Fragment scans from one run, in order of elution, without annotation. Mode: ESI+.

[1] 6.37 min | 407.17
mz_array: [227.107,241.122,255.138,269.118,283.133,301.143,329.139,343.154,347.149,371.187,375.144,389.155,389.206,407.169]
intensity_array: [202,271,239,205,300,225,284,239,215,227,274,413,275,999]

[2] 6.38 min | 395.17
mz_array: [229.123,271.133,285.148,289.144,299.128,313.143,317.138,331.154,345.134,349.165,359.149,363.143,377.160,395.170]
intensity_array: [513,477,409,425,570,440,626,550,493,420,496,427,679,999]

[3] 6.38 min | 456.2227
mz_array: [315.159,329.138,343.117,343.154,361.127,361.167,375.185,389.163,403.177,407.133,407.171,421.145,421.194,439.198]
intensity_array: [497,562,477,736,496,558,562,586,741,530,490,620,999,470]

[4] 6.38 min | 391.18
mz_array: [149.023,243.138,253.122,267.138,285.149,299.164,313.144,327.160,331.155,345.170,355.155,359.155,373.165,391.176]
intensity_array: [518,196,226,263,250,205,260,282,208,203,224,207,418,999]

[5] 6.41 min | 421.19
mz_array: [109.065,119.086,157.101,283.133,297.148,315.159,325.144,329.138,343.155,357.172,385.163,389.164,403.175,421.186]
intensity_array: [317,248,238,230,309,239,274,232,316,281,240,303,434,999]

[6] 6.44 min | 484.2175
mz_array: [173.096,283.133,325.143,329.138,343.154,371.149,389.160,403.175,417.152,421.192,431.163,435.168,449.180,467.196]
intensity_array: [399,439,439,487,618,708,592,571,618,399,601,738,999,443]

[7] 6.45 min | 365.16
mz_array: [171.117,227.107,241.122,259.133,269.117,287.128,301.144,305.138,319.154,329.138,329.175,347.149,347.186,365.159]
intensity_array: [267,280,332,274,271,404,339,257,281,280,257,356,280,999]

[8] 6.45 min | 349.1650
mz_array: [157.101,173.096,183.116,229.122,243.138,257.153,271.133,285.148,289.144,303.159,313.143,317.145,331.154,349.164]
intensity_array: [255,234,245,265,350,249,311,396,247,427,298,248,595,999]

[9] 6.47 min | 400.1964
mz_array: [204.175,259.133,287.128,291.123,305.138,315.122,319.154,323.149,333.133,337.164,347.149,351.144,365.159,383.170]
intensity_array: [999,224,280,167,308,172,339,186,318,417,266,323,550,350]

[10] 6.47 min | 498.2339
mz_array: [173.096,283.133,325.143,339.160,385.168,389.156,403.182,413.161,417.199,427.169,431.172,445.185,449.187,463.204]
intensity_array: [364,394,343,385,514,357,380,395,455,384,554,390,427,999]

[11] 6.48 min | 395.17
mz_array: [157.101,183.116,243.138,257.117,271.133,299.127,313.143,317.139,331.154,345.133,359.149,363.144,377.157,395.169]
intensity_array: [367,356,390,436,528,496,388,606,424,403,534,396,503,999]

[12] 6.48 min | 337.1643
mz_array: [161.096,171.117,189.091,199.112,213.127,217.122,231.138,245.154,259.133,273.148,291.159,301.145,301.203,319.154]
intensity_array: [418,438,448,476,484,532,548,462,716,784,576,543,419,999]

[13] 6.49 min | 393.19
mz_array: [227.108,241.122,255.138,269.118,269.153,287.128,297.148,315.122,315.159,329.139,329.175,375.136,375.184,393.192]
intensity_array: [498,448,459,455,509,413,487,503,591,423,544,489,693,999]

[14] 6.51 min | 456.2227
mz_array: [283.133,301.143,329.138,343.155,361.128,361.165,371.148,375.142,375.181,389.164,403.176,407.178,421.145,421.194]
intensity_array: [488,492,487,760,507,640,588,547,625,686,680,619,654,999]

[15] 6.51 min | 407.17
mz_array: [109.065,227.108,255.138,283.133,297.148,311.128,329.139,343.155,357.134,361.165,375.148,389.155,389.206,407.169]
intensity_array: [197,187,198,232,201,220,215,230,194,233,201,366,231,999]

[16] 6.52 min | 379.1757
mz_array: [171.117,241.121,255.138,269.152,283.133,287.132,301.144,315.129,315.160,333.170,343.154,347.154,361.165,379.176]
intensity_array: [318,373,458,346,330,331,554,327,418,363,445,329,603,999]

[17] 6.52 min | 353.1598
mz_array: [173.096,187.112,215.107,229.122,233.117,243.102,243.138,257.117,275.128,289.144,317.175,335.149,335.185,353.159]
intensity_array: [472,576,693,664,469,474,471,572,765,482,474,648,459,999]

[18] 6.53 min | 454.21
mz_array: [299.127,313.143,341.139,341.175,359.149,373.164,377.161,387.144,391.176,401.153,401.206,405.153,419.166,437.179]
intensity_array: [319,401,456,309,572,442,395,420,419,439,312,453,999,614]

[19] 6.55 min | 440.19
mz_array: [114.128,313.143,327.159,345.133,359.152,359.187,363.144,373.125,377.156,387.184,391.134,405.153,405.192,423.156]
intensity_array: [707,458,547,556,465,599,460,508,530,600,616,999,911,689]

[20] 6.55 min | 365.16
mz_array: [157.101,199.112,227.107,241.122,245.117,255.138,259.133,269.117,287.128,301.144,319.154,347.149,347.186,365.159]
intensity_array: [330,319,339,402,328,320,391,312,450,380,321,553,356,999]

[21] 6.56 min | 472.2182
mz_array: [299.128,317.139,327.122,331.154,345.134,359.149,363.144,377.162,387.142,391.179,405.155,419.166,423.167,437.183]
intensity_array: [600,540,430,458,530,982,482,742,517,624,917,647,763,999]

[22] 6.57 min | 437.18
mz_array: [109.065,119.085,229.123,239.106,253.124,267.140,281.117,295.132,299.127,313.143,341.138,359.149,419.165,437.181]
intensity_array: [213,174,170,190,182,169,201,168,202,241,257,212,199,999]

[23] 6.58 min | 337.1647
mz_array: [157.101,171.117,173.096,217.122,231.101,231.138,259.132,273.148,277.107,287.128,291.159,301.143,319.154,337.164]
intensity_array: [451,412,455,452,439,424,538,527,420,405,454,447,801,999]

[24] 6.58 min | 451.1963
mz_array: [93.070,119.086,135.081,157.101,161.097,173.096,295.133,309.149,313.144,327.160,341.139,355.154,373.165,433.185]
intensity_array: [720,830,692,765,747,779,701,692,943,922,724,999,800,984]

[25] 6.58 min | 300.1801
mz_array: [85.029,107.086,113.060,125.096,181.086,181.122,205.123,207.102,223.133,225.112,241.143,247.133,265.143,283.154]
intensity_array: [99,76,81,52,182,86,82,90,329,230,53,70,376,999]

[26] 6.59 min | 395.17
mz_array: [173.096,215.107,229.122,257.118,271.133,285.149,299.128,299.164,313.143,317.139,331.154,359.147,377.157,395.169]
intensity_array: [409,444,432,478,549,400,576,409,386,519,539,418,584,999]

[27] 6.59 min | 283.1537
mz_array: [107.086,125.096,135.081,163.076,163.112,177.091,181.086,191.071,191.106,205.122,223.133,251.127,265.143,283.151]
intensity_array: [318,999,214,235,251,275,343,233,264,312,416,267,343,302]

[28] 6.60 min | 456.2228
mz_array: [301.143,315.123,315.159,343.154,361.128,361.165,371.149,375.182,389.162,393.148,403.174,407.176,421.146,421.193]
intensity_array: [537,474,606,780,553,718,603,672,999,507,798,715,653,926]

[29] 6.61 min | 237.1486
mz_array: [109.065,119.086,121.065,131.086,133.101,135.080,137.060,159.117,163.075,177.091,177.127,181.086,219.138,237.149]
intensity_array: [41,31,44,38,32,53,46,238,81,38,81,140,91,999]

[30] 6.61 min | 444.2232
mz_array: [271.133,289.143,331.154,349.128,349.165,359.149,363.142,377.161,381.151,391.180,395.126,395.178,409.147,409.194]
intensity_array: [705,651,925,792,830,853,606,815,621,738,820,716,799,999]

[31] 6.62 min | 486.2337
mz_array: [104.107,184.074,317.139,327.160,359.149,373.165,391.181,401.160,405.199,419.176,433.189,437.191,451.207,454.259]
intensity_array: [741,999,451,422,500,654,524,530,537,558,502,434,707,416]

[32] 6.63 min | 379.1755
mz_array: [157.101,171.117,199.112,227.107,241.122,255.138,269.153,283.133,301.143,315.159,343.154,347.151,361.165,379.176]
intensity_array: [292,344,307,340,346,433,292,364,583,471,383,350,599,999]

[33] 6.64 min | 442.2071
mz_array: [269.117,287.128,301.143,329.138,333.134,347.149,361.165,365.160,375.144,379.177,389.155,393.154,407.167,425.183]
intensity_array: [441,464,439,600,419,830,609,524,791,466,537,762,999,582]

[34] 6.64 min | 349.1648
mz_array: [157.101,215.107,225.127,229.123,243.138,257.154,271.133,285.149,289.144,303.159,313.143,331.154,331.191,349.165]
intensity_array: [272,281,334,294,343,306,392,437,329,490,292,626,282,999]

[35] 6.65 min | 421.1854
mz_array: [109.065,199.112,283.133,297.148,311.164,315.159,325.143,343.154,357.170,371.149,385.164,389.162,403.174,421.186]
intensity_array: [235,235,291,307,232,242,281,349,310,229,248,254,533,999]

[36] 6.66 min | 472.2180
mz_array: [313.143,317.139,327.123,331.154,345.134,359.149,377.161,387.140,391.179,405.154,419.165,423.167,437.181,455.195]
intensity_array: [543,503,561,633,558,728,934,584,636,889,510,755,999,518]

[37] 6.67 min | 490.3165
mz_array: [119.086,145.101,157.101,161.096,175.112,239.107,269.154,287.164,297.148,315.159,333.170,458.290,472.306,490.317]
intensity_array: [231,257,239,435,195,326,260,218,338,268,224,447,348,999]

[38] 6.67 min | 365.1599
mz_array: [157.101,171.117,199.112,213.128,241.123,259.132,287.128,301.144,305.138,319.154,329.175,347.149,347.186,365.159]
intensity_array: [370,345,415,333,387,345,481,391,399,418,410,521,433,999]

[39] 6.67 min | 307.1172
mz_array: [119.086,145.101,173.096,187.112,201.127,217.050,229.122,243.138,247.132,261.148,289.106,289.142,289.178,307.116]
intensity_array: [71,55,55,68,60,999,79,54,65,76,448,89,57,247]

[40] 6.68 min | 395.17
mz_array: [171.117,173.096,215.107,229.122,257.117,271.133,299.128,299.164,317.139,331.154,345.133,363.145,377.155,395.169]
intensity_array: [395,421,392,477,436,579,577,408,657,410,409,406,515,999]

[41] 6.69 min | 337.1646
mz_array: [157.101,171.117,199.112,213.128,217.122,231.138,245.117,245.154,259.133,273.148,291.159,301.143,319.154,337.164]
intensity_array: [384,436,406,418,377,510,375,430,678,554,548,453,897,999]

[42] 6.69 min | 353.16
mz_array: [173.096,187.112,215.107,229.122,243.100,247.133,257.117,275.128,289.143,293.139,307.154,321.134,335.149,353.158]
intensity_array: [474,459,579,622,426,419,537,696,460,400,431,406,604,999]

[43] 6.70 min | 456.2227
mz_array: [265.104,283.132,315.158,329.138,343.154,361.165,371.149,375.183,379.176,389.161,393.198,403.176,407.175,421.192]
intensity_array: [470,419,440,489,759,696,588,496,435,640,400,713,674,999]

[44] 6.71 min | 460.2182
mz_array: [109.065,305.139,315.122,329.139,333.133,347.148,361.125,365.160,375.141,379.181,393.155,407.166,411.167,425.183]
intensity_array: [450,561,695,496,649,773,465,721,779,531,883,707,769,999]

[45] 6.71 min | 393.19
mz_array: [109.065,157.101,227.105,255.138,269.117,269.152,297.149,301.149,315.158,343.156,357.170,375.136,375.183,393.192]
intensity_array: [384,393,394,448,394,424,441,489,570,392,433,442,721,999]

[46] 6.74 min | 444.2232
mz_array: [271.133,303.123,317.138,331.154,335.149,349.128,349.165,359.150,363.184,377.162,391.177,395.124,395.176,409.192]
intensity_array: [518,602,613,803,541,632,845,729,502,999,707,500,652,732]

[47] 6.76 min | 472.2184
mz_array: [243.138,271.133,299.127,317.138,327.123,331.154,345.134,359.149,377.160,391.178,405.151,419.164,423.166,437.181]
intensity_array: [484,415,446,516,418,414,459,682,679,488,729,518,936,999]

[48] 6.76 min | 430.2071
mz_array: [215.107,257.117,289.143,303.122,317.138,331.154,335.149,349.165,353.161,363.143,367.175,377.159,381.155,395.168]
intensity_array: [453,437,545,665,533,507,807,498,481,832,599,566,987,999]

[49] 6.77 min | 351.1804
mz_array: [121.101,157.101,171.117,199.112,203.107,213.127,245.117,255.138,273.112,273.148,287.164,315.158,333.170,351.180]
intensity_array: [481,494,436,464,444,484,489,441,492,588,577,473,999,884]

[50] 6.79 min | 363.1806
mz_array: [157.101,225.128,229.122,243.137,257.117,257.154,271.133,285.149,299.164,303.159,317.175,327.159,345.170,363.181]
intensity_array: [329,328,321,288,341,322,333,396,475,327,432,376,688,999]

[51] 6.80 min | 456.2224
mz_array: [283.133,315.160,329.138,343.155,347.149,361.166,371.149,375.184,389.160,393.148,403.173,407.176,421.189,439.204]
intensity_array: [418,462,408,660,406,602,443,483,691,387,648,539,999,466]

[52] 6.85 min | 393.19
mz_array: [119.086,227.107,241.123,255.138,269.153,297.146,315.120,315.157,329.172,333.168,343.152,361.126,375.181,393.193]
intensity_array: [420,421,495,570,464,539,464,581,645,425,463,416,690,999]

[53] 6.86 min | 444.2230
mz_array: [271.133,313.143,317.138,331.154,349.129,349.164,359.149,363.181,367.176,377.163,391.174,395.132,395.175,409.193]
intensity_array: [681,669,880,827,683,801,808,689,646,919,872,678,987,999]

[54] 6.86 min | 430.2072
mz_array: [215.107,275.128,289.143,303.123,317.138,321.133,335.149,349.165,353.161,363.144,367.177,377.156,381.154,395.170]
intensity_array: [527,564,509,723,906,601,929,543,530,999,562,658,902,991]

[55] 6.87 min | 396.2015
mz_array: [241.122,255.138,273.149,283.133,301.143,315.159,319.154,329.138,333.133,333.170,343.154,347.149,361.165,379.176]
intensity_array: [203,262,226,220,419,484,251,303,203,372,411,412,999,857]

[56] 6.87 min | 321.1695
mz_array: [123.080,137.096,159.117,173.133,187.112,201.127,215.143,243.138,257.154,261.149,275.164,285.148,303.159,321.170]
intensity_array: [734,386,295,321,268,500,277,483,335,446,308,606,695,999]

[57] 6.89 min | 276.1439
mz_array: [87.044,136.076,155.070,167.070,173.081,183.102,227.091,227.128,241.107,244.096,248.124,258.115,259.117,276.141]
intensity_array: [240,41,999,101,207,69,54,38,111,82,50,34,485,72]

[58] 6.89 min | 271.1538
mz_array: [83.049,111.080,137.060,161.096,165.128,169.086,175.112,179.107,193.122,203.107,211.132,221.117,253.143,271.153]
intensity_array: [157,447,138,117,222,999,156,155,389,138,225,325,351,244]

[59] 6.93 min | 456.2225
mz_array: [283.133,301.144,329.138,343.154,347.149,361.127,361.165,371.149,375.181,389.159,403.173,407.174,421.188,439.202]
intensity_array: [483,538,561,850,520,484,887,515,562,875,812,773,999,608]

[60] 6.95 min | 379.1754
mz_array: [157.101,171.117,241.122,255.138,273.148,283.133,301.143,315.159,319.154,333.170,343.154,347.150,361.165,379.175]
intensity_array: [384,370,474,354,334,493,618,479,351,344,341,341,623,999]

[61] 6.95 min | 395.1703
mz_array: [173.096,215.107,229.122,257.117,271.133,285.148,299.127,317.139,331.154,345.133,359.189,363.141,377.156,395.167]
intensity_array: [253,282,333,266,317,293,312,411,320,265,251,310,379,999]

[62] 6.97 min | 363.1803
mz_array: [171.117,215.107,225.128,243.138,257.153,271.133,281.153,285.148,299.164,303.159,317.175,327.159,345.170,363.180]
intensity_array: [263,251,250,260,311,295,250,392,455,273,450,301,610,999]

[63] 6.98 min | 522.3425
mz_array: [81.070,93.070,105.070,109.065,110.097,119.086,135.081,173.097,416.316,434.328,486.322,487.191,504.332,522.343]
intensity_array: [23,27,25,30,470,24,25,24,81,156,47,34,171,999]

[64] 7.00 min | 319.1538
mz_array: [157.101,171.117,195.117,199.112,213.128,227.143,241.122,255.138,259.094,259.133,273.149,283.133,301.144,319.154]
intensity_array: [176,175,168,343,396,185,624,644,180,390,283,277,999,765]

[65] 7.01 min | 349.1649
mz_array: [157.101,212.107,225.128,229.134,243.113,243.138,257.129,271.133,285.123,303.159,317.149,331.154,331.191,349.164]
intensity_array: [24,35,25,74,107,35,740,32,999,32,331,49,28,85]

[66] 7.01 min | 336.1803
mz_array: [199.112,213.128,227.144,239.143,241.123,255.138,259.097,259.133,273.148,283.133,301.143,304.155,319.154,336.182]
intensity_array: [112,121,74,69,295,355,93,178,110,173,999,71,996,150]

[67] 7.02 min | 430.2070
mz_array: [215.107,237.092,257.118,275.128,289.143,303.122,317.138,321.133,335.148,349.165,363.143,367.176,381.154,395.165]
intensity_array: [420,418,454,458,416,589,700,429,760,517,922,457,999,744]

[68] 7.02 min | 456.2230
mz_array: [283.133,301.144,315.159,329.139,343.154,361.165,371.149,375.181,379.178,389.159,403.172,407.175,421.189,439.203]
intensity_array: [469,450,576,484,624,715,490,570,440,812,474,901,999,459]

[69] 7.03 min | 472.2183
mz_array: [285.112,299.128,313.143,317.139,327.122,345.133,345.171,359.149,377.159,391.178,405.151,419.164,423.162,437.178]
intensity_array: [442,480,425,469,507,531,464,682,772,541,857,537,999,934]

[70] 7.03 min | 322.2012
mz_array: [112.112,115.075,121.065,124.076,138.091,154.123,192.139,220.133,238.144,286.181,287.160,304.190,305.138,322.201]
intensity_array: [29,26,131,76,36,39,24,58,31,41,20,251,37,999]

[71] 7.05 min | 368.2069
mz_array: [101.060,206.094,262.107,273.149,287.164,305.138,305.174,315.159,319.154,333.133,333.169,351.143,351.180,368.207]
intensity_array: [586,211,230,179,999,182,231,218,181,145,948,208,381,278]

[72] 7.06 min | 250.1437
mz_array: [94.065,97.065,132.081,134.096,148.112,162.091,162.128,172.112,176.106,190.123,191.130,218.118,232.132,250.142]
intensity_array: [23,180,11,81,18,97,72,40,22,413,62,12,22,999]

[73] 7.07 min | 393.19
mz_array: [241.122,255.138,269.153,283.132,287.164,297.148,315.159,329.174,343.154,347.186,357.170,361.166,375.181,393.191]
intensity_array: [393,386,583,370,370,503,696,366,402,427,410,401,758,999]

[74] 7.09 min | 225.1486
mz_array: [95.086,107.086,109.101,119.086,121.101,123.080,147.117,149.096,161.133,165.091,165.127,189.127,207.138,225.148]
intensity_array: [112,145,999,94,196,90,223,301,95,112,131,166,223,366]

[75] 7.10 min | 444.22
mz_array: [271.133,275.128,303.159,317.139,331.154,335.149,349.165,359.149,363.184,367.176,377.159,391.176,395.173,409.189]
intensity_array: [639,603,583,680,944,613,999,766,581,587,935,716,952,915]

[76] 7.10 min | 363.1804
mz_array: [157.101,183.117,215.107,239.144,243.138,257.154,285.149,299.164,303.159,317.175,327.159,331.155,345.170,363.180]
intensity_array: [276,256,249,252,298,250,366,519,291,327,393,235,585,999]

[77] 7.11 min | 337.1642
mz_array: [97.029,133.101,151.076,171.117,217.123,231.138,235.133,245.117,259.133,273.149,277.144,287.128,319.154,337.163]
intensity_array: [324,312,409,335,437,439,999,382,615,412,357,328,646,898]

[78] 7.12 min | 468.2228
mz_array: [313.142,327.159,341.138,355.154,369.169,373.165,387.180,391.177,401.159,405.193,415.171,419.172,433.184,451.199]
intensity_array: [418,583,404,565,414,699,598,491,668,564,809,773,999,567]

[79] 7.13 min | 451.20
mz_array: [95.049,107.086,119.086,135.080,161.097,281.154,313.143,327.159,355.154,373.165,401.155,419.176,433.186,451.202]
intensity_array: [170,196,192,194,174,172,232,194,227,189,170,175,234,999]

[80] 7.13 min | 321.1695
mz_array: [145.101,159.117,173.096,187.112,201.091,215.107,215.143,243.138,257.154,261.149,275.164,285.148,303.159,321.169]
intensity_array: [243,265,279,285,246,252,260,359,336,304,386,275,621,999]

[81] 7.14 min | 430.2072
mz_array: [215.107,257.118,275.128,303.122,317.138,317.175,321.133,331.118,335.149,345.169,353.159,363.143,381.154,395.168]
intensity_array: [430,431,515,628,501,436,455,411,888,434,446,793,999,803]

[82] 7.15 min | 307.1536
mz_array: [109.065,123.080,145.101,151.075,173.096,187.112,189.127,201.127,207.138,229.122,233.117,289.143,289.179,307.154]
intensity_array: [144,166,195,999,145,169,301,148,408,158,149,156,271,307]

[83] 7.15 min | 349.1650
mz_array: [157.101,225.128,229.123,243.138,257.118,257.154,271.133,285.149,303.159,313.143,317.140,331.154,331.191,349.164]
intensity_array: [312,289,331,376,281,284,395,408,353,301,273,580,418,999]

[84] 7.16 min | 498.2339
mz_array: [107.086,123.080,325.143,343.154,371.149,385.164,403.176,413.155,417.192,431.170,445.179,449.183,463.194,481.206]
intensity_array: [418,394,413,425,484,539,732,548,443,843,482,734,999,478]

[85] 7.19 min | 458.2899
mz_array: [95.086,119.086,143.085,145.101,157.101,161.096,251.144,269.153,297.148,315.159,333.169,391.179,409.141,458.289]
intensity_array: [146,124,125,222,166,145,168,246,264,252,187,137,141,999]

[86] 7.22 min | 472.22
mz_array: [195.064,196.066,281.098,282.103,285.112,300.113,345.133,359.148,368.140,377.159,386.150,405.151,423.162,437.177]
intensity_array: [659,436,759,999,401,765,454,564,668,691,477,613,763,592]

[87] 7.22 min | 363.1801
mz_array: [171.117,225.127,243.137,257.117,257.154,271.133,271.167,285.148,299.164,303.159,317.174,327.159,345.170,363.180]
intensity_array: [267,235,258,225,269,235,237,419,401,343,326,290,648,999]

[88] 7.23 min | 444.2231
mz_array: [229.122,257.117,299.127,317.139,331.154,335.149,349.127,349.165,359.149,363.183,377.160,391.174,395.173,409.190]
intensity_array: [504,524,540,787,853,556,529,778,668,501,999,680,700,902]

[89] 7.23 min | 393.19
mz_array: [213.127,227.107,241.122,255.138,269.153,283.132,297.148,315.159,329.176,343.154,357.170,361.164,375.181,393.191]
intensity_array: [355,406,378,427,407,392,478,574,390,406,384,393,632,999]

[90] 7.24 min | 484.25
mz_array: [107.085,109.065,119.086,343.154,357.167,371.189,389.156,403.171,417.153,417.201,431.216,435.157,447.348,449.171]
intensity_array: [453,473,479,434,406,524,794,461,512,480,518,741,474,999]

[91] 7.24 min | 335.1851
mz_array: [157.101,171.117,187.112,215.107,229.123,257.117,257.154,271.168,275.128,289.143,289.180,317.138,317.175,335.185]
intensity_array: [376,405,419,402,475,404,454,383,381,353,388,445,718,999]

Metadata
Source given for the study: environmental samples
Mass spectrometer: Q Exactive
Preparation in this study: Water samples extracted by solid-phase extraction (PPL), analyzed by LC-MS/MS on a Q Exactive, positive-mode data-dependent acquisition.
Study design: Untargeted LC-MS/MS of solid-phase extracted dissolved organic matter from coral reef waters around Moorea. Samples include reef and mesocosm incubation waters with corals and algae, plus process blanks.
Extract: solid-phase extraction (PPL)
Material: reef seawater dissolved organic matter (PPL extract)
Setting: coral reef, Moorea
Title: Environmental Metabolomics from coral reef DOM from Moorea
